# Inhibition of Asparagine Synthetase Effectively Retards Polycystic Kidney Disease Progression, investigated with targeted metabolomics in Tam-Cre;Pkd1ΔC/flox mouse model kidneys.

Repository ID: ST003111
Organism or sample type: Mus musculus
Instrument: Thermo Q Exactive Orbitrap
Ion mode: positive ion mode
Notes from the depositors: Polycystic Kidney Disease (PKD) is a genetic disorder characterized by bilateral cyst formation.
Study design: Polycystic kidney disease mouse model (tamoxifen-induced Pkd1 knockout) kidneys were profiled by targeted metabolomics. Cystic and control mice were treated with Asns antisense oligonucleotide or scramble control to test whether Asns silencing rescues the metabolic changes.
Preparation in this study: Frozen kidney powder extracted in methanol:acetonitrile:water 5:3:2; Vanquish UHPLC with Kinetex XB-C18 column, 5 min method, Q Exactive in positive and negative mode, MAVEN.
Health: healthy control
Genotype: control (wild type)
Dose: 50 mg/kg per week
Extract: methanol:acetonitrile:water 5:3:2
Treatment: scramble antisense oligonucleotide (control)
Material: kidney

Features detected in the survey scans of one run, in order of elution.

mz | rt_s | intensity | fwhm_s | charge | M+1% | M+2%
99.014 | 87 | 4.3e5 | 3 | - | - | -
100.510 | 89 | 7.9e5 | 58 | - | - | -
291.378 | 89 | 8.0e4 | 24 | - | - | -
266.884 | 89 | 1.7e5 | 41 | - | - | -
159.965 | 89 | 1.5e5 | 44 | - | - | -
99.014 | 90 | 4.9e5 | 2 | - | - | -
70.013 | 90 | 1.4e5 | 44 | - | - | -
99.056 | 90 | 8.4e4 | 55 | - | - | -
162.998 | 90 | 6.5e4 | 36 | - | - | -
151.035 | 90 | 8.1e4 | 59 | - | - | -
254.949 | 91 | 1.0e5 | 42 | - | - | -
99.014 | 92 | 4.2e5 | 2 | - | - | -
110.020 | 92 | 1.7e6 | 4 | - | - | -
182.985 | 92 | 1.3e6 | 39 | 1 | 3 | -
148.977 | 92 | 4.1e5 | 46 | - | - | -
87.004 | 92 | 3.3e5 | 56 | - | - | -
139.963 | 92 | 8.0e4 | 58 | - | - | -
131.904 | 92 | 7.7e4 | 58 | - | - | -
130.967 | 93 | 4.2e5 | 46 | - | - | -
292.376 | 93 | 2.4e5 | 40 | - | - | -
101.509 | 93 | 1.1e5 | 59 | - | - | -
183.988 | 94 | 7.5e4 | 58 | - | - | -
171.993 | 94 | 6.6e5 | 48 | 1 | 4 | -
276.897 | 94 | 6.9e4 | 43 | - | - | -
110.020 | 96 | 1.6e6 | 2 | - | - | -
99.512 | 98 | 1.8e6 | 3 | - | - | -
99.044 | 99 | 7.5e4 | 56 | - | - | -
114.972 | 99 | 3.2e5 | 48 | - | - | -
156.966 | 99 | 2.6e5 | 46 | - | - | -
236.939 | 99 | 1.9e5 | 43 | - | - | -
99.014 | 99 | 4.0e5 | 2 | - | - | -
176.972 | 100 | 9.2e5 | 46 | - | - | -
217.003 | 100 | 7.5e4 | 43 | - | - | -
101.060 | 100 | 6.9e4 | 59 | - | - | -
99.512 | 101 | 1.8e6 | 3 | - | - | -
99.014 | 101 | 3.9e5 | 2 | - | - | -
303.884 | 101 | 5.4e5 | 33 | - | - | -
275.889 | 101 | 2.8e5 | 38 | - | - | -
110.020 | 102 | 1.7e6 | 5 | - | - | -
186.956 | 102 | 1.7e6 | 42 | 1 | 4 | -
195.123 | 102 | 2.8e5 | 4 | - | - | -
194.118 | 102 | 2.7e5 | 2 | - | - | -
200.972 | 102 | 2.4e5 | 59 | - | - | -
304.892 | 102 | 7.2e4 | 33 | - | - | -
217.105 | 102 | 4.7e5 | 3 | 1 | 9 | -
204.967 | 102 | 2.1e5 | 35 | - | - | -
301.888 | 102 | 6.6e4 | 20 | - | - | -
210.112 | 102 | 7.3e4 | 3 | - | - | -
99.014 | 103 | 4.3e5 | 2 | - | - | -
99.512 | 103 | 1.8e6 | 3 | - | - | -
220.118 | 103 | 5.1e5 | 2 | 1 | 11 | -
497.116 | 103 | 4.2e5 | 1 | 2 | 43 | -
231.084 | 103 | 1.5e5 | 2 | - | - | -
384.115 | 103 | 1.3e5 | 1 | - | - | -
184.961 | 103 | 1.1e5 | 35 | - | - | -
159.962 | 103 | 9.5e4 | 45 | - | - | -
247.167 | 103 | 2.9e5 | 2 | - | - | -
318.191 | 103 | 1.7e5 | 2 | - | - | -
173.078 | 103 | 1.5e5 | 1 | - | - | -
344.582 | 103 | 6.0e5 | 2 | - | - | -
178.123 | 103 | 2.2e5 | 1 | - | - | -
688.156 | 103 | 2.2e5 | 2 | 1 | 22 | -
371.037 | 103 | 2.1e5 | 2 | 1 | 23 | -
371.541 | 103 | 1.6e5 | 2 | 2 | 28 | -
345.083 | 103 | 1.2e5 | 2 | - | - | -
664.786 | 104 | 3.5e5 | 1 | 2 | 80 | -
243.183 | 104 | 1.8e5 | 1 | 2 | 30 | -
184.058 | 104 | 1.0e5 | 3 | - | - | -
199.988 | 104 | 7.0e5 | 43 | - | - | -
256.850 | 104 | 1.4e5 | 1 | - | - | -
302.196 | 104 | 8.0e4 | 1 | - | - | -
230.140 | 104 | 7.1e4 | 1 | - | - | -
203.139 | 104 | 1.0e5 | 1 | - | - | -
709.935 | 105 | 1.2e6 | 1 | - | - | -
710.078 | 105 | 1.0e6 | 1 | - | - | -
828.090 | 105 | 9.7e5 | 1 | - | - | -
710.221 | 105 | 8.1e5 | 1 | - | - | -
709.792 | 105 | 7.0e5 | 1 | - | - | -
828.424 | 105 | 6.8e5 | 1 | - | - | -
827.922 | 105 | 6.7e5 | 1 | 3 | 126 | -
217.105 | 105 | 5.0e5 | 1 | - | - | -
710.364 | 105 | 4.7e5 | 1 | - | - | -
621.444 | 105 | 4.0e5 | 1 | - | - | -
709.648 | 105 | 3.7e5 | 1 | - | - | -
621.319 | 105 | 3.6e5 | 1 | - | - | -
195.123 | 105 | 3.4e5 | 1 | - | - | -
710.507 | 105 | 2.7e5 | 1 | - | - | -
827.755 | 105 | 2.6e5 | 1 | - | - | -
794.413 | 105 | 2.0e5 | 1 | - | - | -
318.166 | 105 | 2.0e5 | 1 | - | - | -
621.569 | 105 | 1.9e5 | 1 | - | - | -
681.212 | 105 | 1.9e5 | 1 | - | - | -
166.086 | 105 | 1.4e5 | 2 | - | - | -
712.220 | 105 | 1.1e5 | 2 | - | - | -
621.068 | 105 | 8.1e4 | 1 | - | - | -
712.363 | 105 | 7.8e4 | 1 | - | - | -
830.588 | 105 | 7.3e4 | 1 | - | - | -
99.014 | 105 | 5.1e5 | 2 | - | - | -
229.155 | 105 | 4.6e5 | 2 | 1 | 12 | -
407.184 | 105 | 2.4e5 | 1 | - | - | -
304.175 | 105 | 2.0e5 | 1 | - | - | -
457.182 | 105 | 8.8e4 | 1 | - | - | -
154.990 | 105 | 8.0e5 | 53 | - | - | -
678.291 | 105 | 7.4e5 | 1 | 2 | 70 | -
401.251 | 105 | 3.2e5 | 1 | - | - | -
227.983 | 105 | 1.3e5 | 12 | - | - | -
148.958 | 105 | 1.0e5 | 11 | - | - | -
235.118 | 105 | 7.3e4 | 1 | - | - | -
304.150 | 105 | 7.1e4 | 1 | - | - | -
284.207 | 106 | 1.1e6 | 1 | 1 | 11 | -
299.161 | 106 | 4.1e5 | 1 | - | - | -
159.047 | 106 | 3.3e5 | 2 | - | - | -
255.090 | 106 | 2.3e5 | 1 | - | - | -
147.038 | 106 | 9.9e4 | 1 | - | - | -
133.086 | 106 | 9.4e4 | 1 | - | - | -
275.110 | 106 | 1.5e6 | 1 | 1 | 11 | 26
253.128 | 106 | 8.3e5 | 1 | - | - | -
270.155 | 106 | 4.7e5 | 1 | - | - | -
813.770 | 106 | 3.9e5 | 1 | 2 | 80 | -
294.861 | 106 | 1.8e5 | 1 | - | - | -
345.152 | 106 | 1.5e5 | 1 | - | - | -
237.123 | 106 | 1.3e5 | 1 | - | - | -
108.518 | 106 | 1.2e5 | 44 | - | - | -
203.091 | 106 | 9.2e4 | 1 | - | - | -
706.274 | 106 | 8.9e4 | 1 | - | - | -
289.089 | 106 | 8.8e4 | 1 | - | - | -
323.170 | 106 | 6.5e4 | 1 | - | - | -
99.512 | 106 | 1.7e6 | 1 | - | - | -
178.134 | 106 | 1.5e6 | 1 | - | - | -
306.168 | 106 | 1.3e6 | 1 | 2 | 36 | -
231.170 | 106 | 9.9e5 | 1 | 1 | 12 | -
149.956 | 106 | 6.3e5 | 18 | - | - | -
346.222 | 106 | 1.6e5 | 1 | - | - | -
282.910 | 106 | 1.3e5 | 32 | - | - | -
217.155 | 106 | 1.1e5 | 1 | - | - | -
300.700 | 106 | 9.6e4 | 1 | - | - | -
234.079 | 106 | 8.2e4 | 2 | - | - | -
328.233 | 106 | 8.7e5 | 1 | - | - | -
206.048 | 106 | 4.5e5 | 2 | - | - | -
174.149 | 106 | 3.5e5 | 1 | - | - | -
279.047 | 106 | 1.7e5 | 1 | - | - | -
360.202 | 106 | 1.0e5 | 1 | - | - | -
112.520 | 106 | 8.9e4 | 6 | - | - | -
218.084 | 106 | 8.9e4 | 1 | - | - | -
273.097 | 106 | 7.4e4 | 68 | - | - | -
295.129 | 107 | 1.5e6 | 1 | 1 | 14 | -
319.136 | 107 | 1.5e6 | 1 | 1 | 12 | 25
314.181 | 107 | 1.4e6 | 1 | 1 | 15 | -
297.154 | 107 | 7.8e5 | 1 | - | - | -
348.070 | 107 | 4.4e5 | 3 | 1 | 12 | -
439.101 | 107 | 4.3e5 | 2 | 1 | 15 | -
206.045 | 107 | 3.7e5 | 1 | - | - | -
457.112 | 107 | 2.0e5 | 1 | - | - | -
180.102 | 107 | 1.4e5 | 1 | - | - | -
686.289 | 107 | 1.3e5 | 1 | 2 | 85 | -
389.178 | 107 | 9.6e4 | 1 | - | - | -
99.512 | 107 | 1.7e6 | 6 | - | - | -
186.956 | 107 | 1.2e6 | 3 | - | - | -
223.105 | 107 | 4.7e5 | 1 | - | - | -
365.157 | 107 | 4.5e5 | 1 | - | - | -
372.259 | 107 | 4.2e5 | 1 | - | - | -
265.155 | 107 | 4.0e5 | 1 | - | - | -
420.041 | 107 | 3.1e5 | 3 | 2 | 71 | -
99.081 | 107 | 2.7e5 | 2 | - | - | -
786.165 | 107 | 1.5e5 | 2 | 1 | 39 | -
157.084 | 107 | 1.4e5 | 4 | - | - | -
104.071 | 107 | 1.3e5 | 2 | - | - | -
135.102 | 107 | 1.1e5 | 2 | - | - | -
157.086 | 107 | 7.5e4 | 15 | - | - | -
358.207 | 107 | 1.9e6 | 1 | 1 | 17 | -
363.163 | 107 | 9.2e5 | 1 | - | - | -
262.111 | 107 | 6.9e5 | 1 | - | - | -
341.181 | 107 | 4.7e5 | 1 | - | - | -
220.100 | 107 | 1.7e5 | 2 | - | - | -
284.111 | 107 | 1.5e5 | 1 | - | - | -
263.139 | 107 | 1.3e5 | 2 | - | - | -
227.175 | 107 | 1.2e5 | 2 | - | - | -
329.150 | 107 | 1.2e5 | 1 | - | - | -
308.091 | 107 | 1.1e5 | 6 | - | - | -
428.249 | 107 | 9.0e4 | 2 | - | - | -
379.136 | 107 | 8.6e4 | 1 | - | - | -
334.140 | 107 | 1.2e6 | 1 | - | - | -
245.186 | 107 | 9.9e5 | 1 | 1 | 12 | -
630.359 | 107 | 2.9e5 | 1 | 2 | 76 | -
409.183 | 107 | 2.6e5 | 1 | - | - | -
416.285 | 107 | 2.6e5 | 1 | - | - | -
779.701 | 107 | 1.5e5 | 1 | - | - | -
472.275 | 107 | 1.5e5 | 1 | - | - | -
186.058 | 107 | 1.3e5 | 3 | - | - | -
372.186 | 107 | 1.3e5 | 1 | - | - | -
714.560 | 107 | 9.5e4 | 2 | - | - | -
225.110 | 107 | 7.0e4 | 1 | - | - | -
213.076 | 107 | 6.9e4 | 5 | - | - | -
437.236 | 108 | 1.9e6 | 1 | 1 | 21 | -
415.254 | 108 | 1.6e6 | 1 | 1 | 21 | -
407.189 | 108 | 8.2e5 | 1 | - | - | -
226.144 | 108 | 4.7e5 | 1 | - | - | -
385.207 | 108 | 4.3e5 | 1 | - | - | -
102.034 | 108 | 3.5e5 | 12 | - | - | -
779.610 | 108 | 3.0e5 | 1 | - | - | -
453.210 | 108 | 2.2e5 | 1 | - | - | -
416.213 | 108 | 1.6e5 | 1 | - | - | -
714.643 | 108 | 1.3e5 | 1 | - | - | -
446.260 | 108 | 1.4e6 | 1 | 1 | 20 | -
459.280 | 108 | 1.3e6 | 1 | 1 | 19 | -
233.095 | 108 | 1.2e6 | 1 | - | - | -
481.262 | 108 | 1.1e6 | 1 | 1 | 19 | -
279.170 | 108 | 1.0e6 | 1 | 1 | 13 | -
130.159 | 108 | 6.4e5 | 1 | - | - | -
451.215 | 108 | 5.0e5 | 1 | - | - | -
302.196 | 108 | 3.2e5 | 1 | - | - | -
429.233 | 108 | 3.0e5 | 1 | - | - | -
275.106 | 108 | 2.1e5 | 2 | - | - | -
779.519 | 108 | 2.0e5 | 2 | - | - | -
464.206 | 108 | 1.4e5 | 1 | - | - | -
157.989 | 108 | 8.8e4 | 8 | - | - | -
312.004 | 108 | 7.9e4 | 1 | - | - | -
714.810 | 108 | 7.5e4 | 1 | - | - | -
490.286 | 108 | 1.2e6 | 1 | 1 | 19 | -
525.288 | 108 | 1.1e6 | 1 | 1 | 29 | -
503.306 | 108 | 1.0e6 | 1 | 1 | 20 | -
569.315 | 108 | 9.0e5 | 1 | - | - | -
547.333 | 108 | 8.1e5 | 1 | - | - | -
534.312 | 108 | 6.6e5 | 1 | - | - | -
309.144 | 108 | 5.6e5 | 1 | - | - | -
495.241 | 108 | 3.4e5 | 1 | - | - | -
539.268 | 108 | 2.1e5 | 1 | - | - | -
237.160 | 108 | 2.0e5 | 2 | - | - | -
122.027 | 108 | 1.8e5 | 2 | - | - | -
284.170 | 108 | 1.2e5 | 1 | - | - | -
158.081 | 108 | 1.2e5 | 32 | - | - | -
178.086 | 108 | 1.1e5 | 1 | - | - | -
181.061 | 108 | 1.0e5 | 1 | - | - | -
114.092 | 109 | 1.5e6 | 2 | - | - | -
591.359 | 109 | 6.2e5 | 1 | - | - | -
613.341 | 109 | 5.6e5 | 1 | - | - | -
578.338 | 109 | 4.3e5 | 1 | - | - | -
276.114 | 109 | 3.9e5 | 1 | - | - | -
340.259 | 109 | 2.9e5 | 1 | - | - | -
296.183 | 109 | 2.7e5 | 1 | - | - | -
323.162 | 109 | 1.6e5 | 1 | - | - | -
289.126 | 109 | 1.1e5 | 1 | - | - | -
99.011 | 109 | 1.1e5 | 4 | - | - | -
124.087 | 109 | 1.0e5 | 2 | - | - | -
257.099 | 109 | 8.5e4 | 2 | - | - | -
172.097 | 109 | 6.5e4 | 3 | - | - | -
652.412 | 109 | 1.8e6 | 1 | 1 | 28 | -
357.236 | 109 | 1.6e6 | 1 | 2 | 33 | -
348.722 | 109 | 1.2e6 | 1 | 2 | 32 | -
316.212 | 109 | 1.2e6 | 1 | 1 | 19 | -
340.209 | 109 | 1.2e6 | 1 | 2 | 34 | -
696.438 | 109 | 9.5e5 | 1 | 1 | 33 | -
359.713 | 109 | 9.4e5 | 1 | 2 | 29 | -
318.196 | 109 | 9.3e5 | 1 | 2 | 34 | -
337.700 | 109 | 6.0e5 | 1 | - | - | -
326.709 | 109 | 5.8e5 | 1 | - | - | -
99.014 | 109 | 5.1e5 | 5 | - | - | -
160.097 | 109 | 3.7e5 | 2 | - | - | -
657.367 | 109 | 3.6e5 | 1 | - | - | -
635.385 | 109 | 3.5e5 | 1 | - | - | -
351.200 | 109 | 3.3e5 | 1 | - | - | -
258.116 | 109 | 3.0e5 | 1 | - | - | -
304.212 | 109 | 3.0e5 | 1 | - | - | -
622.365 | 109 | 2.6e5 | 1 | - | - | -
170.469 | 109 | 2.5e5 | 5 | - | - | -
701.393 | 109 | 2.0e5 | 1 | - | - | -
328.196 | 109 | 1.9e5 | 1 | - | - | -
314.217 | 109 | 1.7e5 | 1 | - | - | -
247.142 | 109 | 1.6e5 | 1 | - | - | -
183.987 | 109 | 7.6e4 | 6 | - | - | -
379.249 | 109 | 1.8e6 | 1 | 2 | 40 | -
225.160 | 109 | 1.8e6 | 2 | 1 | 15 | -
401.262 | 109 | 1.7e6 | 1 | 2 | 40 | -
423.275 | 109 | 1.6e6 | 1 | 2 | 45 | -
362.222 | 109 | 1.3e6 | 1 | - | - | -
370.735 | 109 | 1.3e6 | 1 | 2 | 34 | -
392.749 | 109 | 1.2e6 | 1 | 2 | 45 | -
384.235 | 109 | 9.8e5 | 1 | 2 | 34 | -
414.762 | 109 | 9.2e5 | 1 | - | - | -
381.726 | 109 | 9.0e5 | 1 | 2 | 33 | -
406.248 | 109 | 7.6e5 | 1 | - | - | -
403.739 | 109 | 7.6e5 | 1 | - | - | -
425.753 | 109 | 6.9e5 | 2 | 2 | 41 | -
740.464 | 109 | 5.2e5 | 1 | - | - | -
215.125 | 109 | 4.9e5 | 2 | - | - | -
330.170 | 109 | 3.7e5 | 2 | 2 | 57 | -
90.008 | 109 | 3.1e5 | 3 | - | - | -
395.226 | 109 | 2.8e5 | 1 | - | - | -
216.196 | 109 | 1.9e5 | 2 | - | - | -
433.113 | 109 | 1.6e5 | 1 | - | - | -
231.123 | 109 | 1.6e5 | 1 | - | - | -
386.238 | 109 | 1.5e5 | 1 | - | - | -
189.149 | 109 | 1.2e5 | 1 | - | - | -
303.058 | 109 | 9.7e4 | 2 | - | - | -
330.163 | 109 | 8.5e4 | 60 | - | - | -
107.020 | 109 | 7.7e4 | 5 | - | - | -
111.039 | 109 | 7.1e4 | 6 | - | - | -
445.288 | 109 | 1.4e6 | 1 | 2 | 42 | -
467.301 | 109 | 1.2e6 | 1 | 2 | 38 | -
489.314 | 109 | 1.1e6 | 1 | 2 | 46 | -
220.137 | 109 | 9.0e5 | 1 | - | - | -
436.775 | 109 | 7.4e5 | 1 | 2 | 53 | -
458.788 | 109 | 7.3e5 | 1 | - | - | -
447.766 | 109 | 6.3e5 | 1 | 2 | 31 | -
428.261 | 109 | 6.2e5 | 1 | - | - | -
450.275 | 109 | 5.5e5 | 1 | 1 | 27 | -
469.779 | 109 | 5.3e5 | 1 | - | - | -
278.142 | 109 | 4.9e5 | 1 | - | - | -
491.792 | 109 | 4.4e5 | 1 | - | - | -
203.110 | 109 | 3.2e5 | 1 | - | - | -
372.223 | 109 | 2.3e5 | 1 | - | - | -
171.138 | 109 | 1.9e5 | 2 | - | - | -
439.252 | 109 | 1.8e5 | 1 | - | - | -
372.238 | 109 | 1.6e5 | 1 | - | - | -
430.265 | 109 | 1.4e5 | 2 | - | - | -
239.175 | 109 | 1.4e5 | 2 | - | - | -
193.143 | 109 | 1.2e5 | 1 | - | - | -
271.115 | 109 | 1.2e5 | 1 | - | - | -
198.128 | 109 | 1.2e5 | 1 | - | - | -
153.091 | 109 | 7.5e4 | 15 | - | - | -
272.132 | 110 | 1.3e6 | 1 | - | - | -
511.327 | 110 | 9.6e5 | 1 | 2 | 43 | -
533.341 | 110 | 8.9e5 | 1 | 2 | 42 | -
555.354 | 110 | 7.4e5 | 1 | 2 | 56 | -
524.827 | 110 | 6.2e5 | 1 | - | - | -
502.814 | 110 | 5.7e5 | 1 | 2 | 53 | -
472.288 | 110 | 5.0e5 | 1 | 2 | 44 | -
546.840 | 110 | 4.7e5 | 1 | 2 | 48 | -
170.118 | 110 | 4.4e5 | 1 | - | - | -
513.805 | 110 | 4.1e5 | 1 | - | - | -
560.340 | 110 | 3.9e5 | 1 | - | - | -
494.301 | 110 | 3.7e5 | 1 | - | - | -
535.818 | 110 | 3.5e5 | 1 | - | - | -
538.327 | 110 | 3.3e5 | 1 | - | - | -
516.314 | 110 | 3.3e5 | 2 | - | - | -
191.079 | 110 | 3.0e5 | 2 | - | - | -
149.023 | 110 | 2.7e5 | 2 | - | - | -
188.128 | 110 | 2.6e5 | 1 | - | - | -
459.257 | 110 | 1.9e5 | 2 | - | - | -
290.142 | 110 | 1.9e5 | 1 | - | - | -
416.249 | 110 | 1.7e5 | 1 | - | - | -
474.291 | 110 | 1.1e5 | 2 | - | - | -
155.993 | 110 | 8.6e4 | 4 | - | - | -
304.154 | 110 | 1.7e6 | 1 | 1 | 18 | -
234.116 | 110 | 1.0e6 | 1 | - | - | -
599.380 | 110 | 7.9e5 | 1 | 2 | 55 | -
577.367 | 110 | 7.6e5 | 1 | 2 | 60 | -
621.393 | 110 | 6.9e5 | 1 | 2 | 64 | -
105.034 | 110 | 4.9e5 | 1 | - | - | -
643.406 | 110 | 4.7e5 | 1 | 2 | 73 | -
363.238 | 110 | 4.4e5 | 2 | - | - | -
568.854 | 110 | 3.9e5 | 1 | - | - | -
202.090 | 110 | 3.7e5 | 1 | - | - | -
307.115 | 110 | 3.4e5 | 1 | - | - | -
612.880 | 110 | 3.2e5 | 1 | 2 | 57 | -
582.353 | 110 | 2.9e5 | 1 | - | - | -
452.948 | 110 | 2.9e5 | 1 | - | - | -
604.367 | 110 | 2.8e5 | 1 | - | - | -
579.845 | 110 | 2.8e5 | 1 | - | - | -
464.299 | 110 | 2.8e5 | 1 | 3 | 93 | -
601.858 | 110 | 2.8e5 | 1 | - | - | -
495.302 | 110 | 2.6e5 | 2 | 3 | 73 | -
224.074 | 110 | 2.4e5 | 1 | - | - | -
623.871 | 110 | 2.4e5 | 1 | - | - | -
626.380 | 110 | 2.3e5 | 1 | - | - | -
591.370 | 110 | 2.1e5 | 1 | - | - | -
634.893 | 110 | 2.0e5 | 1 | - | - | -
293.186 | 110 | 1.7e5 | 1 | - | - | -
258.110 | 110 | 1.6e5 | 1 | - | - | -
98.060 | 110 | 1.6e5 | 2 | - | - | -
447.092 | 110 | 1.5e5 | 1 | - | - | -
224.128 | 110 | 1.1e5 | 2 | - | - | -
141.959 | 110 | 1.6e6 | 3 | - | - | -
449.108 | 110 | 1.0e6 | 1 | 1 | 22 | -
174.022 | 110 | 7.7e5 | 2 | - | - | -
385.220 | 110 | 6.9e5 | 2 | 1 | 19 | -
218.211 | 110 | 6.2e5 | 1 | - | - | -
213.142 | 110 | 4.7e5 | 2 | - | - | -
371.131 | 110 | 4.6e5 | 1 | - | - | -
665.420 | 110 | 4.6e5 | 1 | 2 | 64 | -
687.433 | 110 | 4.5e5 | 1 | 2 | 64 | -
555.755 | 110 | 4.3e5 | 2 | - | - | -
709.446 | 110 | 4.2e5 | 1 | 2 | 63 | -
523.001 | 110 | 4.2e5 | 1 | 3 | 69 | -
505.974 | 110 | 4.1e5 | 1 | 3 | 70 | -
113.096 | 110 | 4.0e5 | 1 | - | - | -
508.325 | 110 | 4.0e5 | 1 | 3 | 73 | -
476.624 | 110 | 3.8e5 | 1 | 3 | 68 | -
731.459 | 110 | 3.8e5 | 1 | - | - | -
520.650 | 110 | 3.7e5 | 1 | 3 | 87 | -
493.650 | 110 | 3.7e5 | 1 | 3 | 68 | -
482.299 | 110 | 3.3e5 | 1 | 3 | 72 | -
447.273 | 110 | 3.3e5 | 1 | - | - | -
496.974 | 110 | 3.3e5 | 1 | 3 | 77 | -
553.757 | 110 | 3.1e5 | 1 | - | - | -
467.624 | 110 | 3.1e5 | 1 | - | - | -
478.975 | 110 | 3.1e5 | 1 | 3 | 82 | -
480.627 | 110 | 3.0e5 | 1 | - | - | -
461.948 | 110 | 2.9e5 | 1 | 3 | 86 | -
511.984 | 110 | 2.8e5 | 1 | - | - | -
